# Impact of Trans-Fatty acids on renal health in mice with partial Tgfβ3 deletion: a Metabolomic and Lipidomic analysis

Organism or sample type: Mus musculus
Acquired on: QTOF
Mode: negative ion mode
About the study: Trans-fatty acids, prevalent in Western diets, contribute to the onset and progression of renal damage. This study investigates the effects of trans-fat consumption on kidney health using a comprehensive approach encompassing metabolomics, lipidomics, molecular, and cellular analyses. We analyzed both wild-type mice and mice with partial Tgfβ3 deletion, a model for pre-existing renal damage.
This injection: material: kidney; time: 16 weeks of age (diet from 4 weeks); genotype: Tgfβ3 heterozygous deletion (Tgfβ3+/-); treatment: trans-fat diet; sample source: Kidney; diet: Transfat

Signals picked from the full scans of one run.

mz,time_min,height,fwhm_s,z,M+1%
180.917,5.85,1.4e3,13,-,-
225.915,5.85,1.1e3,9,-,-
282.011,5.88,1.6e3,72,-,-
252.997,5.90,3.4e3,79,-,-
152.901,5.90,1.0e3,13,-,-
356.030,5.95,2.7e3,76,-,-
363.928,5.95,1.1e3,74,-,-
420.844,5.95,9.4e2,77,-,-
119.010,5.95,8.6e2,17,-,-
146.962,5.98,1.3e3,6,-,-
164.931,5.98,1.2e3,9,-,-
292.983,6.03,8.8e2,46,-,-
467.316,6.05,1.1e3,13,-,-
670.029,6.13,1.5e3,314,-,-
532.022,6.15,3.6e3,466,-,-
210.950,6.15,2.3e3,319,-,-
146.960,6.15,1.3e3,12,-,-
237.020,6.15,1.0e3,71,-,-
299.026,6.16,1.2e3,252,-,-
180.900,6.16,1.1e3,6,-,-
479.320,6.20,1.1e3,14,-,-
351.252,6.25,2.5e3,13,1,26
450.184,6.25,1.2e3,12,-,-
470.198,6.25,1.1e3,10,-,-
483.238,6.25,1.0e3,10,-,-
94.918,6.25,9.5e2,65,-,-
481.210,6.25,8.9e2,13,-,-
474.193,6.26,3.6e3,11,1,34
412.192,6.26,2.1e3,10,-,-
622.248,6.26,2.0e3,15,1,48
488.243,6.26,1.3e3,9,-,-
384.195,6.26,1.2e3,12,-,-
454.135,6.26,9.6e2,10,-,-
429.195,6.28,2.9e3,12,1,27
417.244,6.28,2.7e3,11,-,-
431.260,6.28,1.9e3,10,-,-
383.190,6.28,1.7e3,11,-,-
393.241,6.28,1.3e3,15,-,-
397.236,6.28,1.1e3,15,-,-
413.221,6.30,2.1e3,13,1,27
509.237,6.30,1.6e3,9,-,-
419.166,6.30,1.6e3,12,-,-
464.164,6.30,1.1e3,16,-,-
446.196,6.30,9.4e2,13,-,-
385.200,6.30,9.1e2,12,-,-
651.104,6.33,1.5e3,371,-,-
491.263,6.33,8.9e2,15,-,-
465.262,6.33,8.7e2,7,-,-
680.059,6.38,2.5e3,387,-,-
176.979,6.38,9.9e2,218,-,-
180.917,6.40,1.4e3,40,-,-
152.902,6.41,1.0e3,29,-,-
176.956,6.43,8.9e2,7,-,-
175.961,6.51,9.1e2,48,-,-
146.962,6.53,1.3e3,22,-,-
352.861,6.53,1.3e3,16,-,-
352.859,6.55,1.5e3,139,-,-
355.987,6.55,1.3e3,186,-,-
217.861,6.55,1.2e3,305,-,-
503.067,6.56,1.5e3,294,-,-
299.024,6.60,9.5e2,16,-,-
206.988,6.65,3.1e3,23,1,15
295.992,6.70,1.4e3,68,-,-
150.914,6.70,9.6e2,49,-,-
262.860,6.71,8.7e2,22,-,-
256.953,6.76,1.6e3,219,-,-
420.843,6.76,1.1e3,36,-,-
291.885,6.76,9.0e2,12,-,-
241.058,6.78,1.1e3,50,-,-
221.975,6.78,9.3e2,25,-,-
672.027,6.80,1.1e3,309,-,-
151.923,6.81,1.3e3,135,-,-
671.030,6.81,1.0e3,214,-,-
170.871,6.83,8.9e2,53,-,-
129.880,6.85,9.3e2,311,-,-
244.972,6.86,1.5e3,356,-,-
196.970,6.88,1.3e3,172,-,-
221.972,6.90,9.3e2,11,-,-
727.119,6.90,9.2e2,187,-,-
180.987,6.91,3.6e3,147,-,-
180.915,6.95,1.3e3,15,-,-
327.290,7.01,1.5e3,11,-,-
221.948,7.08,1.8e3,160,-,-
193.030,7.13,1.0e3,181,-,-
180.899,7.18,1.5e3,91,-,-
608.039,7.18,1.2e3,423,-,-
174.878,7.18,8.9e2,141,-,-
270.971,7.20,2.8e3,356,-,-
295.995,7.20,8.8e2,6,-,-
236.951,7.21,9.2e2,27,-,-
682.058,7.23,1.1e3,265,-,-
363.928,7.26,9.4e2,35,-,-
402.976,7.28,9.5e2,179,-,-
181.926,7.30,1.5e3,183,-,-
180.917,7.36,1.3e3,43,-,-
206.988,7.38,3.1e3,13,-,-
301.932,7.38,1.3e3,176,-,-
330.953,7.40,1.8e3,180,1,31
725.122,7.40,1.7e3,193,-,-
152.899,7.40,9.7e2,24,-,-
255.942,7.41,1.1e3,106,-,-
386.983,7.41,9.3e2,146,-,-
699.123,7.48,9.7e2,176,-,-
433.966,7.48,9.6e2,163,-,-
146.961,7.50,1.4e3,36,-,-
352.863,7.50,1.2e3,20,-,-
239.905,7.51,1.4e3,331,-,-
352.856,7.51,1.3e3,7,-,-
755.078,7.61,1.6e3,196,-,-
448.976,7.61,1.3e3,149,-,-
459.005,7.65,2.3e3,296,-,-
726.121,7.65,1.3e3,166,-,-
221.951,7.65,1.3e3,6,-,-
299.936,7.66,2.7e3,291,-,-
363.928,7.68,1.3e3,113,-,-
292.982,7.68,9.9e2,44,-,-
206.988,7.75,3.1e3,28,-,-
754.077,7.75,2.5e3,197,-,-
283.008,7.80,9.5e2,151,-,-
736.519,7.81,3.0e3,14,1,50
253.920,7.81,1.5e3,361,-,-
225.917,7.86,1.2e3,266,-,-
340.985,7.86,1.1e3,73,-,-
284.987,7.88,8.7e2,53,-,-
598.008,7.90,1.1e3,183,-,-
295.993,7.91,1.2e3,79,-,-
430.048,8.05,9.8e2,144,-,-
746.045,8.08,1.5e3,172,-,-
374.955,8.13,2.5e3,182,-,-
180.899,8.13,1.1e3,16,-,-
352.865,8.15,1.1e3,9,-,-
168.989,8.15,1.0e3,200,-,-
835.557,8.20,1.0e3,13,1,62
206.988,8.21,2.7e3,6,-,-
948.484,8.21,1.1e3,18,-,-
146.962,8.25,1.3e3,90,-,-
365.922,8.26,1.1e3,121,-,-
947.982,8.30,1.2e3,19,1,63
158.893,8.30,9.0e2,36,-,-
449.971,8.31,1.7e3,180,-,-
352.861,8.33,1.7e3,103,-,-
123.005,8.35,9.1e2,19,-,-
206.989,8.38,2.8e3,7,-,-
745.048,8.38,1.2e3,160,-,-
233.861,8.38,9.2e2,69,-,-
262.859,8.38,8.9e2,90,-,-
221.975,8.43,8.6e2,21,-,-
118.940,8.46,9.2e2,99,-,-
996.946,8.51,8.8e2,182,-,-
744.048,8.55,1.8e3,182,-,-
239.906,8.55,1.1e3,11,-,-
206.988,8.56,2.8e3,5,-,-
236.951,8.58,1.1e3,78,-,-
958.498,8.60,1.4e3,14,2,69
352.869,8.63,1.0e3,6,-,-
196.918,8.65,8.9e2,12,-,-
329.958,8.66,1.3e3,148,-,-
265.972,8.75,1.7e3,266,-,-
523.989,8.78,1.5e3,137,-,-
607.041,8.81,1.5e3,431,-,-
774.482,8.81,9.7e2,32,1,59
188.948,8.81,9.0e2,25,-,-
357.027,8.83,1.9e3,259,-,-
376.951,8.83,1.3e3,123,-,-
447.975,8.86,3.6e3,182,-,-
327.034,8.86,9.8e2,36,-,-
413.003,8.88,1.1e3,176,-,-
956.984,8.95,3.2e3,14,2,82
236.952,8.98,9.4e2,10,-,-
221.975,9.00,8.9e2,17,-,-
596.010,9.08,1.7e3,260,-,-
756.076,9.11,1.4e3,194,-,-
370.003,9.13,1.8e3,260,-,-
597.011,9.16,9.1e2,240,-,-
289.907,9.18,9.3e2,144,-,-
206.988,9.20,3.0e3,19,-,-
521.992,9.20,2.2e3,184,1,44
440.889,9.21,8.7e2,261,-,-
180.917,9.23,1.4e3,89,-,-
254.937,9.25,3.3e3,182,-,-
219.968,9.25,1.6e3,158,-,-
295.992,9.25,1.1e3,38,-,-
465.920,9.25,1.0e3,14,-,-
818.067,9.28,1.2e3,36,1,65
256.933,9.28,1.1e3,7,-,-
1051.944,9.28,1.1e3,233,1,73
799.141,9.28,9.5e2,24,-,-
311.961,9.30,1.1e3,55,-,-
971.993,9.31,1.5e3,7,2,102
225.005,9.35,1.2e3,202,-,-
221.025,9.36,1.2e3,29,-,-
122.930,9.38,1.5e3,7,-,-
176.952,9.38,1.0e3,10,-,-
974.932,9.38,1.0e3,111,1,71
976.947,9.38,9.5e2,27,-,-
93.909,9.40,3.6e3,18,-,-
88.970,9.40,2.6e3,15,-,-
102.934,9.40,2.3e3,63,-,-
310.931,9.40,1.8e3,136,-,-
269.131,9.40,1.7e3,36,-,-
94.919,9.40,1.4e3,13,-,-
159.981,9.40,1.3e3,63,-,-
616.981,9.40,8.7e2,105,-,-
304.914,9.41,3.6e3,379,-,-
114.989,9.41,3.2e3,310,-,-
531.239,9.41,3.0e3,10,1,33
352.856,9.41,2.5e3,27,-,-
611.320,9.41,2.2e3,11,1,60
160.990,9.41,2.1e3,27,-,-
253.919,9.41,2.0e3,42,-,-
338.874,9.41,1.8e3,25,-,-
861.672,9.41,1.8e3,10,1,66
530.240,9.41,1.8e3,12,-,-
90.905,9.41,1.7e3,14,-,-
266.151,9.41,1.6e3,53,-,-
320.887,9.41,1.5e3,353,-,-
126.936,9.41,1.5e3,18,-,-
896.567,9.41,1.3e3,9,1,56
218.869,9.41,1.2e3,50,-,-
122.931,9.41,1.2e3,18,-,-
174.878,9.41,1.0e3,62,-,-
310.177,9.41,8.8e2,11,-,-
545.234,9.41,8.6e2,7,1,49
118.993,9.43,3.6e3,40,-,-
552.267,9.43,3.2e3,14,1,41
92.921,9.43,2.8e3,22,-,-
235.926,9.43,2.7e3,359,-,-
564.252,9.43,2.6e3,13,1,34
221.948,9.43,2.6e3,175,-,-
529.239,9.43,2.5e3,11,-,-
950.946,9.43,1.8e3,138,-,-
916.621,9.43,1.8e3,11,1,58
562.297,9.43,1.7e3,10,1,51
525.240,9.43,1.6e3,9,1,41
906.596,9.43,1.6e3,13,1,62
597.305,9.43,1.6e3,11,-,-
420.844,9.43,1.4e3,194,-,-
180.900,9.43,1.4e3,185,-,-
580.299,9.43,1.0e3,9,-,-
650.182,9.43,9.1e2,13,-,-
648.184,9.43,8.7e2,21,-,-
135.902,9.45,3.8e3,17,-,-
560.215,9.45,3.3e3,18,1,36
242.944,9.45,2.8e3,331,-,-
473.285,9.45,2.8e3,18,1,32
132.960,9.45,2.1e3,28,-,-
528.239,9.45,2.1e3,11,-,-
204.980,9.45,1.9e3,18,-,-
554.223,9.45,1.9e3,18,-,-
397.227,9.45,1.7e3,21,-,-
635.410,9.45,1.6e3,15,1,49
530.267,9.45,1.2e3,10,-,-
563.332,9.45,1.2e3,13,1,51
542.239,9.45,9.8e2,17,-,-
90.998,9.46,1.8e3,36,-,-
426.968,9.46,1.7e3,24,-,-
163.924,9.46,1.6e3,39,-,-
182.955,9.46,9.5e2,33,-,-
138.907,9.46,9.1e2,43,-,-
131.897,9.46,8.7e2,38,-,-
546.189,9.48,2.3e3,20,-,-
239.904,9.48,1.5e3,43,-,-
209.928,9.48,1.1e3,55,-,-
570.252,9.48,1.0e3,14,-,-
128.933,9.48,9.9e2,21,-,-
915.599,9.48,9.4e2,73,-,-
307.856,9.50,1.7e3,280,-,-
262.859,9.50,1.3e3,21,-,-
173.871,9.50,1.1e3,62,-,-
150.963,9.50,1.0e3,60,-,-
137.899,9.50,9.4e2,37,-,-
57.951,9.50,9.1e2,72,-,-
548.187,9.51,2.3e3,20,1,35
931.944,9.51,1.4e3,141,-,-
144.923,9.51,9.4e2,112,-,-
373.045,9.53,9.4e2,70,-,-
326.904,9.53,8.9e2,141,-,-
184.877,9.53,8.7e2,80,-,-
850.953,9.55,1.0e3,444,-,-
292.983,9.56,9.4e2,57,-,-
792.493,9.60,1.9e3,22,1,51
191.953,9.61,1.8e3,460,-,-
394.891,9.63,1.1e3,188,-,-
226.996,9.66,8.8e2,10,-,-
920.595,9.70,3.2e3,21,1,53
160.976,9.70,9.3e2,31,-,-
874.590,9.71,1.4e3,15,1,65
275.905,9.73,8.6e2,95,-,-
340.984,9.75,8.8e2,19,-,-
146.962,9.78,1.1e3,4,-,-
161.895,9.81,9.9e2,40,-,-
129.867,9.85,9.5e2,106,-,-
352.860,9.86,1.5e3,41,-,-
744.047,9.88,1.7e3,244,-,-
225.914,9.88,9.8e2,15,-,-
321.212,9.88,8.9e2,29,-,-
180.916,9.90,1.6e3,85,-,-
301.933,9.91,9.3e2,20,-,-
449.973,9.93,1.1e3,14,-,-
235.943,9.96,3.2e3,773,-,-
121.029,9.96,9.4e2,48,-,-
1066.652,9.98,1.9e3,18,1,64
460.002,9.98,1.6e3,240,-,-
746.045,9.98,1.4e3,100,-,-
164.929,10.00,1.5e3,345,-,-
725.122,10.00,1.2e3,159,-,-
340.985,10.01,1.1e3,82,-,-
429.048,10.03,2.3e3,160,-,-
252.997,10.05,2.6e3,174,-,-
295.992,10.05,1.4e3,37,-,-
430.006,10.05,1.2e3,235,-,-
844.485,10.08,2.8e3,17,1,52
503.066,10.10,1.3e3,162,-,-
549.338,10.13,2.3e3,10,1,41
201.895,10.13,9.0e2,167,-,-
558.233,10.15,2.4e3,14,1,45
568.262,10.15,2.1e3,12,1,37
972.586,10.15,2.0e3,14,1,65
858.595,10.15,1.3e3,18,1,69
259.022,10.15,8.8e2,16,-,-
288.936,10.16,1.7e3,222,-,-
176.954,10.18,1.1e3,46,-,-
957.512,10.18,9.4e2,15,1,87
564.344,10.20,1.2e3,11,-,-
120.939,10.20,9.9e2,19,-,-
292.985,10.20,8.8e2,9,-,-
430.048,10.21,8.7e2,169,-,-
310.965,10.28,1.4e3,103,-,-
745.048,10.30,1.2e3,239,-,-
1086.678,10.31,2.2e3,13,1,67
146.961,10.33,1.4e3,32,-,-
193.030,10.33,9.1e2,136,-,-
239.904,10.35,1.0e3,4,-,-
726.119,10.36,9.5e2,156,-,-
394.892,10.38,9.1e2,64,-,-
598.008,10.43,1.2e3,165,-,-
248.962,10.45,2.3e3,232,-,-
226.966,10.46,1.4e3,330,-,-
819.067,10.48,1.5e3,237,-,-
194.923,10.48,1.3e3,200,-,-
255.010,10.50,3.0e3,215,-,-
651.104,10.50,1.2e3,175,-,-
352.864,10.53,1.4e3,8,-,-
241.058,10.56,1.1e3,271,-,-
330.031,10.56,1.1e3,166,-,-
1038.657,10.58,3.2e3,14,1,63
376.951,10.58,1.2e3,159,-,-
196.920,10.60,1.0e3,381,-,-
211.021,10.60,1.0e3,30,-,-
294.955,10.63,9.0e2,173,-,-
1271.747,10.65,2.2e3,11,1,64
1225.741,10.66,3.1e3,11,1,64
226.998,10.66,1.6e3,116,-,-
383.353,10.66,1.3e3,22,-,-
186.934,10.66,1.2e3,160,-,-
800.138,10.68,1.3e3,178,-,-
176.953,10.70,9.3e2,34,-,-
225.005,10.71,1.1e3,71,-,-
778.567,10.73,1.2e3,15,1,64
732.562,10.76,1.1e3,11,-,-
129.976,10.78,2.2e3,354,-,-
289.907,10.80,8.9e2,136,-,-
352.859,10.81,1.8e3,41,-,-
799.140,10.81,1.7e3,173,-,-
796.515,10.81,1.4e3,15,-,-
577.086,10.83,1.1e3,168,-,-
876.604,10.85,3.8e3,13,1,51
356.030,10.85,2.6e3,160,-,-
801.136,10.85,1.0e3,219,-,-
991.601,10.85,9.1e2,11,-,-
283.008,10.86,8.9e2,117,-,-
742.547,10.88,3.0e3,16,1,70
990.597,10.90,1.5e3,13,-,-
211.917,10.90,1.0e3,186,-,-
597.011,10.90,9.3e2,167,-,-
164.895,10.90,9.2e2,112,-,-
523.989,10.91,1.3e3,157,-,-
820.064,10.93,1.8e3,221,1,64
403.048,10.93,1.1e3,98,-,-
357.027,10.95,1.4e3,143,-,-
239.905,10.95,1.2e3,51,-,-
1151.703,10.98,1.2e3,12,1,57
61.989,10.98,1.0e3,81,-,-
720.537,11.00,2.2e3,23,-,-
670.029,11.01,1.5e3,165,-,-
1051.943,11.01,1.3e3,248,-,-
255.942,11.05,1.2e3,163,-,-
236.950,11.06,9.1e2,102,-,-
743.487,11.08,1.2e3,34,1,62
1058.638,11.10,9.0e2,12,1,59
1136.656,11.11,2.4e3,13,1,60
1121.582,11.11,9.2e2,13,1,85
393.172,11.13,1.1e3,120,-,-
134.894,11.13,9.7e2,119,-,-
282.011,11.16,1.4e3,171,-,-
762.570,11.25,9.8e2,10,-,-
117.930,11.26,1.5e3,160,-,-
627.499,11.30,1.7e3,11,1,51
940.567,11.31,1.2e3,15,1,57
959.527,11.35,1.4e3,10,1,68
